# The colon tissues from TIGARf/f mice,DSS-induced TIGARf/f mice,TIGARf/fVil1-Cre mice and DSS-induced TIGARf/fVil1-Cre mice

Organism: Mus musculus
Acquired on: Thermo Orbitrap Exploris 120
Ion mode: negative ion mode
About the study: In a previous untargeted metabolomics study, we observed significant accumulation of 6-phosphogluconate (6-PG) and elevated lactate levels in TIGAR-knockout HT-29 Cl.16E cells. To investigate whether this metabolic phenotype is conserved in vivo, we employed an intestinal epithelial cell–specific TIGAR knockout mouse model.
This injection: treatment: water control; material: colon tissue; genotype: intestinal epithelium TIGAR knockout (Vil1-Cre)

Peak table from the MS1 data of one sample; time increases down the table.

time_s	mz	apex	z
344	305.0232	8.3e5	1
344	166.0292	2.9e5	-
344	179.9972	2.0e5	-
345	154.9474	1.8e5	-
345	79.9571	3.0e5	-
345	204.0779	2.9e5	-
345	75.0088	2.7e5	-
345	83.0251	2.6e5	-
345	341.0832	2.5e5	-
345	325.0889	1.7e5	-
345	215.0328	1.4e5	-
345	112.9856	7.9e5	-
345	224.9590	3.6e5	-
345	229.0078	2.0e5	-
345	221.9845	1.9e5	-
345	370.0162	1.4e5	-
345	403.1024	4.9e5	1
345	144.0302	4.5e5	-
345	364.0913	4.0e5	-
345	580.9712	3.4e5	-
345	387.1073	3.3e5	-
345	460.1423	1.8e5	-
345	100.0040	1.4e5	-
345	596.9454	1.4e5	-
345	491.1547	1.4e5	-
346	185.0221	9.3e5	-
346	126.0196	6.7e5	-
346	145.0143	4.4e5	-
346	272.0082	3.3e5	-
346	82.0298	2.9e5	-
346	574.9630	1.6e5	-
346	332.0769	1.6e5	-
346	809.0182	2.4e5	-
346	684.0033	1.7e5	-
346	165.0193	2.9e5	-
346	773.0593	2.6e5	-
346	281.9966	2.4e5	-
346	912.0502	2.1e5	-
346	537.0071	7.1e5	1
346	896.0768	4.5e5	1
346	787.0365	4.0e5	1
346	203.0871	3.3e5	-
346	106.9809	3.0e5	-
346	136.8917	2.6e5	-
346	121.0296	2.3e5	-
346	1037.0658	1.3e5	-
347	125.0043	8.5e5	-
347	999.1095	6.6e5	1
347	134.8947	6.1e5	-
347	646.0478	4.4e5	-
347	122.9759	4.1e5	-
347	936.6025	3.7e5	-
347	137.9867	3.2e5	-
347	411.9933	2.4e5	-
347	205.9221	2.2e5	-
347	352.9873	1.7e5	-
347	223.9326	1.4e5	-
347	648.0440	1.3e5	-
347	771.0624	7.2e5	1
347	396.0184	6.6e5	-
347	1021.0911	3.2e5	1
347	81.9531	3.1e5	-
347	662.0220	3.0e5	-
347	80.9652	2.9e5	-
347	146.0459	1.1e6	-
347	114.0561	7.5e5	-
347	272.9999	6.9e5	-
347	116.0354	2.9e5	-
347	116.9285	2.6e5	-
347	74.0247	2.5e5	-
347	194.9059	2.2e5	-
347	94.9807	1.4e5	-
348	211.0014	4.6e5	-
348	558.9892	4.5e5	-
348	543.0151	4.0e5	-
348	793.0442	2.4e5	-
348	918.0599	1.6e5	-
348	668.0302	1.4e5	-
348	89.0244	1.1e6	1
348	418.0001	5.6e5	-
348	580.9710	3.6e5	-
348	564.9972	3.2e5	-
348	433.9742	3.1e5	-
348	396.2176	2.2e5	1
348	217.0830	1.6e5	-
348	206.0104	1.1e6	-
348	167.8776	2.2e5	-
348	435.0097	1.5e5	-
348	597.9808	1.4e5	-
348	515.9775	1.4e5	-
348	500.0033	1.4e5	-
348	224.9590	2.9e5	-
349	89.0244	1.1e6	-
349	370.0161	2.0e5	-
349	288.0136	1.5e5	-
349	398.1230	1.4e5	-
349	409.3108	1.1e6	1
349	139.0262	9.0e5	-
349	83.0251	2.6e5	-
349	341.0831	2.4e5	-
349	169.8777	2.1e5	-
349	275.0320	1.9e5	-
349	135.0506	1.8e5	-
349	278.0882	1.8e5	-
350	156.9909	7.7e5	1
350	119.0170	4.3e5	-
350	221.0307	2.5e5	-
350	204.0778	3.0e5	1
350	325.0889	2.1e5	-
350	210.0384	4.4e5	1
351	162.9399	1.8e5	-
352	239.0708	1.9e5	-
352	143.9915	6.6e5	-
352	116.9725	1.9e5	-
353	119.0170	4.3e5	-
353	120.0316	3.4e5	-
353	103.0401	1.5e5	-
353	158.9391	2.9e5	-
353	154.9474	2.2e5	-
353	93.0206	2.1e5	-
353	483.1005	1.3e5	-
354	319.0946	1.1e6	1
354	322.0691	7.8e5	1
354	401.0973	1.8e5	1
354	101.0244	1.5e5	-
354	335.0686	1.5e5	1
354	89.0244	9.0e5	-
354	143.9914	6.4e5	-
355	120.0316	3.3e5	-
355	127.0013	2.3e5	-
356	89.0246	6.0e5	-
356	132.0302	1.7e5	-
356	119.9470	1.6e5	-
356	143.9915	7.6e5	-
357	172.9579	2.2e5	-
357	360.0710	1.5e5	-
357	93.0206	1.9e5	-
357	116.9286	1.5e5	-
358	232.9247	1.5e5	-
358	181.0289	4.5e5	1
358	119.9761	2.0e5	-
358	119.0170	3.3e5	-
360	89.0246	5.7e5	-
360	111.0200	2.4e5	-
361	83.0251	2.4e5	-
361	150.0422	1.9e5	-
361	249.1495	1.4e5	-
362	89.0244	6.9e5	-
362	87.0087	6.5e5	-
362	498.3546	4.8e5	1
362	470.3233	2.8e5	1
362	672.9709	1.6e5	1
362	161.0456	1.6e5	-
362	754.9738	1.5e5	-
362	442.2913	1.4e5	-
362	116.0353	2.3e5	-
362	918.9810	1.6e5	-
362	198.0384	1.6e5	-
362	495.3805	1.6e5	-
362	836.9784	1.3e5	-
362	171.0275	1.4e5	-
362	402.9995	7.7e5	-
362	124.0074	2.9e5	-
362	282.9757	1.5e5	-
363	813.0152	6.0e5	-
363	932.0264	4.3e5	-
363	718.0114	3.3e5	-
363	266.0817	2.7e5	-
363	862.0045	2.4e5	-
363	96.7570	2.2e5	-
363	920.0468	9.1e5	2
363	88.5608	6.2e5	-
363	116.9725	4.6e5	-
363	783.0255	4.6e5	-
363	627.0184	4.3e5	-
363	381.0088	3.7e5	-
363	99.0064	3.6e5	-
363	526.9877	3.5e5	-
363	470.0101	2.8e5	-
363	76.2563	2.6e5	-
363	470.0543	2.4e5	-
363	370.0110	2.3e5	-
363	690.9933	2.3e5	-
363	809.0216	1.8e5	-
363	619.0195	1.1e6	1
363	701.0225	1.1e6	-
363	656.9964	1.1e6	1
363	961.5496	8.6e5	-
363	973.0279	6.3e5	-
363	554.0071	6.1e5	-
363	70.4492	4.5e5	-
363	895.0183	4.3e5	-
363	865.0285	3.4e5	-
363	79.5607	3.4e5	-
363	879.5471	3.3e5	-
363	973.5307	3.3e5	-
363	552.0634	3.0e5	-
363	607.5046	2.4e5	-
363	947.0313	2.3e5	-
363	447.0343	2.2e5	-
